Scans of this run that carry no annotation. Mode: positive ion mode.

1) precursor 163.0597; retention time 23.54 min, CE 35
84.884 3
88.942 9
90.971 2
98.932 4
102.945 15
107.023 40
114.853 4
116.922 100
119.038 4
121.028 35
126.944 8
134.845 29
144.915 79

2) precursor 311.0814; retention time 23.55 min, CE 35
130.937 9
132.011 3
144.991 3
162.898 22
167.057 6
171.056 5
180.969 100
189.057 9
235.088 13
265.103 2
275.041 2
278.822 6
283.132 3
293.091 18
301.724 11

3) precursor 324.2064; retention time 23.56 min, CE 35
212.091 3
268.108 100
279.099 2

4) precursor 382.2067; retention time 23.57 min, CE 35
133.068 12
137.109 9
174.977 26
217.003 11
234.920 20
252.122 44
253.275 9
274.314 8
320.131 22
322.161 10
323.106 21
336.157 30
337.960 27
341.041 19
347.251 17
364.078 100
365.013 41
366.212 22

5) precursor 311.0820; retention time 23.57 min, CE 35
130.892 11
144.972 2
163.008 22
167.044 5
171.133 4
180.940 100
189.114 8
235.006 18
246.260 2
272.816 6
275.113 2
278.710 4
283.046 3
293.066 20
302.233 3

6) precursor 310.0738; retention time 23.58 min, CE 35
130.024 4
131.024 100
161.986 3
162.912 4
178.144 4
179.941 21
181.028 13
244.926 38
250.915 6
263.124 3
264.099 8
265.041 7
272.091 50
278.001 57
291.091 3
292.108 14
300.990 91
301.702 13

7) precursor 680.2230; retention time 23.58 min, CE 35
281.000 39
298.895 100
306.774 14
311.032 27
312.869 38
321.959 24
364.683 37
378.457 32
454.249 61
471.014 36
478.214 43
530.763 18
545.409 15
567.072 53
582.116 81
600.146 36
618.023 14
662.387 78

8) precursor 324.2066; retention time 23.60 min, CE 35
212.106 3
268.131 100
279.134 2

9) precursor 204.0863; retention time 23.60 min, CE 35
85.027 22
95.992 22
113.972 68
125.885 52
126.887 8
137.958 20
144.048 33
145.010 87
150.117 12
156.076 18
160.149 8
161.966 9
163.027 76
167.979 100
176.137 7
180.864 15
186.073 82
186.997 38

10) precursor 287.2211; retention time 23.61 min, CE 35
124.934 32
154.921 9
163.000 13
168.997 10
174.928 26
189.125 11
203.122 25
223.010 11
224.955 45
227.093 13
241.093 13
243.153 13
245.173 19
251.000 17
259.125 9
269.140 100
269.961 14
270.886 12

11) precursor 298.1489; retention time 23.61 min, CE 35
100.945 53
118.956 17
211.866 7
215.072 5
221.106 6
245.042 44
247.946 9
252.064 5
253.070 8
254.071 5
256.906 10
262.941 100
266.034 5
267.908 4
270.165 14
280.202 53
281.038 18
282.107 62

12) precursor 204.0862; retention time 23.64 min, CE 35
59.952 96
83.982 8
95.921 18
113.989 69
126.020 69
127.002 11
137.887 29
143.929 37
144.991 92
146.868 8
156.028 41
159.954 7
163.030 66
167.955 100
175.832 11
180.861 20
185.984 71
186.996 36

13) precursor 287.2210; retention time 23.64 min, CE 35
125.006 43
142.989 25
149.013 11
175.068 22
177.034 10
188.957 12
200.992 8
203.064 32
223.039 26
225.032 26
227.121 14
231.219 10
241.047 22
241.998 12
243.058 17
251.042 16
259.212 32
269.166 100

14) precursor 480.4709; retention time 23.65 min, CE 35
159.056 22
183.052 52
198.239 19
257.132 35
283.161 56
318.860 14
339.220 25
358.174 28
360.370 18
361.954 20
375.257 13
379.064 16
391.042 24
404.297 17
444.295 29
445.475 31
462.328 100
463.048 22

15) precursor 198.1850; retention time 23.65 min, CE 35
68.943 51
72.014 23
78.974 28
80.997 56
82.930 100
93.014 37
94.907 53
97.042 88
100.040 30
107.041 58
111.009 36
114.120 26
121.101 50
124.964 21
128.115 22
163.128 27
180.043 85
181.070 25

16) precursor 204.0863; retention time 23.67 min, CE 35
59.968 84
82.910 6
84.949 12
96.024 9
113.959 68
126.044 52
127.022 6
137.999 27
143.987 17
145.066 79
156.060 23
162.059 17
162.995 78
167.982 100
176.172 6
180.858 14
186.039 71
186.956 36

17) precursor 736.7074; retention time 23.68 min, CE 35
275.892 100
369.107 94
670.317 71

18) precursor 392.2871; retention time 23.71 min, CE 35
148.989 100
149.971 53
167.026 22
168.030 10
228.772 5
230.125 8
261.036 4
279.019 15
280.057 18
302.031 3
304.171 3
346.048 12
346.897 8
348.110 4
356.230 4
374.155 13
375.220 8
376.209 3

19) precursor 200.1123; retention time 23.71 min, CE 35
68.903 2
95.063 5
98.051 9
99.974 3
101.978 3
107.843 3
121.892 7
125.150 2
126.131 4
130.106 3
152.931 3
154.035 8
157.944 4
158.900 100
164.109 6
176.931 3
181.930 46
183.049 71

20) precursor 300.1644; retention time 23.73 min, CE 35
120.063 5
120.957 6
138.007 4
173.137 3
180.118 3
197.191 4
200.013 4
202.189 4
240.081 4
254.259 7
255.215 10
258.822 15
269.174 7
276.170 4
282.101 68
283.018 54
284.196 7
286.047 100

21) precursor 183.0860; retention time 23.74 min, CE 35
68.940 3
98.985 2
111.002 2
128.996 8
137.046 7
141.957 8
147.021 43
164.946 100

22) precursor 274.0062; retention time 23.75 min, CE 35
120.989 13
133.134 7
137.173 15
149.161 8
157.045 19
186.164 8
188.845 14
203.116 13
204.194 9
215.945 9
217.120 10
230.029 18
233.044 29
250.901 31
253.983 19
255.276 59
256.109 100
256.978 7

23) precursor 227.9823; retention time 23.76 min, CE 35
181.113 2
182.067 4
186.945 100
209.148 5
210.024 6

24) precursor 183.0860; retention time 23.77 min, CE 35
68.927 3
98.987 2
111.010 3
128.957 8
137.004 7
141.854 9
146.967 46
164.960 100

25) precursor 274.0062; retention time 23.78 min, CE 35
81.025 21
140.868 17
149.114 62
158.053 28
163.035 100
190.232 33
203.105 19
217.191 67
218.145 21
225.087 16
226.141 16
228.117 42
229.873 54
231.127 24
232.951 84
238.005 27
246.203 26
257.213 91

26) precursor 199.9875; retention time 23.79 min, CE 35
71.990 2
82.990 4
83.989 4
94.047 2
97.057 4
98.038 3
112.016 2
121.159 2
122.007 4
128.038 2
154.030 5
156.114 4
158.911 100
172.110 5
176.942 3
181.007 10
181.957 13
183.097 22

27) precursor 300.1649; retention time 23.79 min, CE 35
120.947 11
137.898 3
202.094 4
211.164 7
218.912 4
241.052 7
253.951 15
255.098 11
258.879 21
264.732 3
270.168 8
271.146 5
272.113 4
276.889 3
283.151 37
284.191 14
286.112 100
291.365 3

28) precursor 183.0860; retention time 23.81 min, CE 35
68.886 2
98.907 2
110.939 2
129.029 8
137.083 7
141.893 9
146.993 45
164.929 100

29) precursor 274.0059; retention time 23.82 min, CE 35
149.184 23
150.040 17
163.042 40
189.210 10
201.217 21
203.098 12
212.145 25
220.237 12
228.123 36
229.021 24
229.936 18
232.110 16
233.064 16
245.146 14
245.894 10
255.011 22
256.144 100
256.992 12

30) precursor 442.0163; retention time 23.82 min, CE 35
205.083 13
243.938 21
253.938 12
279.313 23
308.208 15
315.246 27
343.219 18
351.066 18
354.241 13
369.863 100
376.363 13
377.365 16
397.009 29
405.077 15
406.453 13
423.136 40
424.108 60
425.195 27

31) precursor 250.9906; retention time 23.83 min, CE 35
116.895 5
123.076 2
136.068 2
153.030 3
161.151 3
174.988 5
180.129 4
181.132 4
187.120 6
188.952 3
204.929 16
206.938 4
221.065 3
222.954 5
227.848 3
232.995 100
234.836 5
241.816 3

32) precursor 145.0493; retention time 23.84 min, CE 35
98.899 26
126.922 100

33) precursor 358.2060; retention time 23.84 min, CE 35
102.040 3
105.945 4
151.034 100
177.998 2
312.728 17
314.658 6
339.710 11
340.374 86

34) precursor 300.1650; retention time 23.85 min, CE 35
119.992 8
120.909 11
138.022 9
183.012 5
211.898 5
219.059 4
226.083 13
238.081 7
254.008 16
255.203 11
256.170 6
258.909 23
265.076 5
282.072 96
283.046 75
284.139 6
286.008 100
291.270 5

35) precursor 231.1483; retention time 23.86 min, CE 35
70.931 20
114.922 4
125.036 7
127.005 3
142.984 100
171.032 12
189.944 5
213.091 17

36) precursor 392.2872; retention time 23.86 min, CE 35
149.023 100
150.101 48
166.951 21
167.941 8
229.995 6
252.204 3
258.102 3
259.896 7
261.263 4
270.185 3
278.820 9
279.699 11
287.816 4
325.291 5
347.169 5
364.091 9
374.205 22
383.171 13

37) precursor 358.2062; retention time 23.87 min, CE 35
102.032 2
106.123 3
133.156 2
151.077 83
298.269 3
312.333 7
313.024 11
314.364 4
340.347 100

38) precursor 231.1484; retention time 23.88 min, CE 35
70.953 14
114.947 4
125.012 6
127.076 3
142.960 100
170.950 10
189.986 4
203.157 2
213.030 15

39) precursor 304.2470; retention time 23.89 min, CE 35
122.027 11
141.109 17
142.033 71
159.998 14
198.961 30
201.999 27
203.237 11
230.058 11
244.252 17
245.132 17
258.075 26
262.905 95
274.036 11
274.995 17
276.075 10
284.702 19
287.089 100
295.316 12

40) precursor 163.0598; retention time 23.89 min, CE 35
55.052 2
84.976 2
88.977 14
91.080 2
96.903 2
98.963 3
101.056 3
102.925 15
104.858 8
107.025 47
115.027 2
117.001 100
121.034 17
126.964 6
130.882 3
132.961 3
134.980 31
144.958 95

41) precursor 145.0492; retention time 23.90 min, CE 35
98.924 26
126.913 100

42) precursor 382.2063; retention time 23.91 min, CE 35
166.988 14
183.166 9
217.185 5
219.963 5
234.044 24
235.067 10
250.233 10
252.113 100
253.088 29
292.258 5
309.816 8
311.324 6
318.255 5
323.087 6
336.149 25
338.382 5
346.130 12
364.236 32

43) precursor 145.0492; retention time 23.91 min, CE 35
99.011 25
126.917 100

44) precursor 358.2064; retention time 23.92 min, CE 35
132.970 4
151.057 100
294.904 2
313.064 14
340.317 66

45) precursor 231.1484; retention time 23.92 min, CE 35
70.989 18
115.041 4
124.972 9
127.008 5
143.021 100
170.973 14
189.951 3
203.093 2
213.011 17

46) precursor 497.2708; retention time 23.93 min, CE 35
166.971 10
218.947 6
235.888 8
237.075 16
293.154 9
311.081 6
316.841 9
320.868 7
335.102 29
346.426 9
349.027 9
369.155 5
375.133 15
379.191 17
434.341 8
450.798 6
461.051 25
478.966 100

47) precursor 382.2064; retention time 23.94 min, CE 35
131.082 8
167.092 20
174.990 11
216.999 7
234.045 9
234.974 19
249.219 11
250.118 22
252.194 100
253.038 34
262.974 11
294.091 9
317.657 17
335.149 10
336.073 17
354.267 23
364.239 56
367.989 7

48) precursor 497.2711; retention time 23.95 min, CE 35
167.100 8
184.858 5
237.153 9
239.106 8
254.939 11
294.058 8
313.065 15
320.979 13
346.903 10
364.885 26
366.995 10
378.970 25
399.069 15
401.225 6
419.123 6
451.073 5
478.990 100
488.393 6

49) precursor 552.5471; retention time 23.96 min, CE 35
177.047 35
234.999 35
307.162 52
313.126 100
314.869 40
359.932 47
363.983 35
365.201 60
405.760 32
420.385 31
422.889 38
427.423 30
454.129 36
461.467 45
489.267 30
505.980 35
533.961 83
535.168 54

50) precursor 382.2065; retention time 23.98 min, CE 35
132.111 12
167.140 25
234.005 21
235.007 18
252.088 100
253.080 40
273.258 19
303.803 11
309.681 10
317.970 10
320.017 9
336.405 10
338.256 17
346.307 23
363.377 23
364.236 33
365.129 15
367.068 12

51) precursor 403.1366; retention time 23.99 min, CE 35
241.143 100
285.064 3
328.931 4
343.319 4
384.907 14

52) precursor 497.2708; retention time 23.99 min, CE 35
144.923 5
166.845 13
277.275 5
310.990 7
312.387 6
317.047 6
321.043 13
328.953 6
330.978 5
335.025 7
340.690 7
346.721 6
349.163 15
364.987 6
379.099 10
453.349 8
479.000 100
481.114 5

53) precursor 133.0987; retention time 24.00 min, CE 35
86.958 100

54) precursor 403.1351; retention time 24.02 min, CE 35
134.009 2
219.084 4
241.151 100
285.064 2
300.982 3
340.408 26
357.166 6
385.121 15
385.887 3

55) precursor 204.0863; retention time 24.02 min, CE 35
59.984 89
84.985 14
95.972 16
96.988 7
113.933 69
126.007 40
127.100 11
137.995 22
143.959 25
144.985 62
149.951 12
156.099 20
157.952 9
162.861 77
168.052 100
181.033 9
185.996 88
187.094 23

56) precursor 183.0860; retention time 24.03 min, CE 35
99.890 2
111.955 2
130.114 3
138.008 16
141.850 3
142.987 4
148.037 14
156.049 3
166.047 100

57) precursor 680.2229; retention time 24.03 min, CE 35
281.011 17
298.921 39
306.962 57
340.930 21
364.153 24
365.022 41
370.777 14
453.100 13
454.801 22
460.000 25
472.246 25
473.026 93
508.185 13
567.918 15
582.001 28
633.800 53
661.864 100
662.931 13

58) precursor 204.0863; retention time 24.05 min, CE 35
59.889 89
84.952 19
96.003 20
114.016 63
126.010 51
126.999 12
137.976 22
143.973 43
145.033 80
150.038 6
156.062 25
160.114 6
162.114 13
163.032 65
167.961 100
180.873 16
186.038 76
187.018 43

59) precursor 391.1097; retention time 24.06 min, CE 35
135.075 6
141.055 15
149.030 21
166.956 4
193.086 4
211.107 18
229.073 13
251.110 18
278.967 6
329.269 4
373.170 100

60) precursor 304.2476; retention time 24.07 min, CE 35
132.986 3
142.098 54
165.128 6
182.166 6
193.012 4
199.003 13
201.020 3
208.112 6
223.011 4
241.074 5
257.766 19
258.936 7
259.950 17
262.901 26
269.242 3
286.161 100
287.002 83
295.283 7

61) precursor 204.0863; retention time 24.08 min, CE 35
59.937 70
84.951 19
95.916 18
113.948 49
126.047 38
127.007 8
138.031 18
144.036 22
145.038 53
147.030 8
149.943 9
155.949 19
162.162 12
162.989 60
167.984 100
180.969 11
186.084 70
187.035 31

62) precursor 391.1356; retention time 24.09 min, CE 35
134.926 3
141.028 6
148.953 18
150.987 3
166.968 4
193.118 5
211.098 19
229.014 15
251.162 6
278.967 3
329.229 4
373.226 100

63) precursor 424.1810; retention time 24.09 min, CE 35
167.146 5
177.068 5
209.110 11
226.938 100
261.212 3
262.064 7
291.177 5
292.210 6
306.005 4
324.259 2
334.276 4
405.431 4
406.099 3

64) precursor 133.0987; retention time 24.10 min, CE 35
86.946 100

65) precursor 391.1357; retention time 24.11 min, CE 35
140.898 3
149.006 14
167.018 3
192.981 4
210.974 19
229.118 14
251.069 3
279.028 3
329.236 3
373.112 100

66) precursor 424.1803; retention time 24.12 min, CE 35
167.071 4
177.054 8
191.103 3
209.080 13
227.016 100
262.044 6
291.131 11
292.017 4
306.073 4
323.194 5
324.154 7
406.156 3

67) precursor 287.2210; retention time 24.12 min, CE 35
124.957 37
142.946 39
200.953 9
201.952 14
203.128 52
223.095 15
224.880 11
226.960 16
241.033 56
243.195 9
245.175 26
257.128 9
259.230 18
268.289 33
269.077 100
269.931 9
278.043 10
281.322 16

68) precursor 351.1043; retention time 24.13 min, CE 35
153.154 2
189.113 12
219.050 7
229.136 9
232.902 3
239.107 2
256.205 5
277.086 3
279.150 100
285.327 4
289.124 4
301.249 3
304.852 3
307.276 5
313.279 3
319.081 18
321.326 3
333.080 90

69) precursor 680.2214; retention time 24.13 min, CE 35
280.933 51
298.960 100
306.965 37
322.792 13
329.333 7
339.045 14
364.992 38
454.773 9
472.210 32
475.299 15
495.017 8
495.778 18
529.915 7
531.156 34
645.008 21
661.104 9
662.392 42
663.161 30

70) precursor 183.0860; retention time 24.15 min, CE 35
68.969 2
111.023 2
128.962 6
136.987 9
141.968 7
146.953 34
164.929 100

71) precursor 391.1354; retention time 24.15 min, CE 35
148.960 12
167.009 3
193.002 6
211.050 17
229.021 13
278.896 2
329.172 3
373.143 100

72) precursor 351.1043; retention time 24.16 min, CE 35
167.195 3
187.178 3
189.163 5
190.990 3
199.013 4
219.063 3
229.136 3
237.123 2
249.192 2
279.111 100
301.007 6
305.124 6
306.793 2
309.216 3
315.088 6
319.135 19
322.729 3
333.081 90

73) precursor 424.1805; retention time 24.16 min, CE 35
167.131 7
177.029 9
191.024 3
209.057 11
226.969 100
261.024 3
262.093 5
291.206 10
292.153 8
305.982 2
323.108 4
324.167 5
333.246 2
334.289 2
406.234 3

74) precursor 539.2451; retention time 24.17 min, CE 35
167.087 17
177.064 15
197.046 8
209.024 16
227.054 100
294.689 11
295.310 18
300.921 6
307.110 8
376.347 14
377.390 6
391.315 11
421.302 5
431.154 6
435.362 6
520.713 26
521.451 14
523.659 11

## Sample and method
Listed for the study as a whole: Petroselinum crispum, blank sample
Instrument: LTQ-FT (Thermo Fisher Scientific)
Sample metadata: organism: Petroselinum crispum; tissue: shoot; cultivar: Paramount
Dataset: LC-MS analysis of parsley
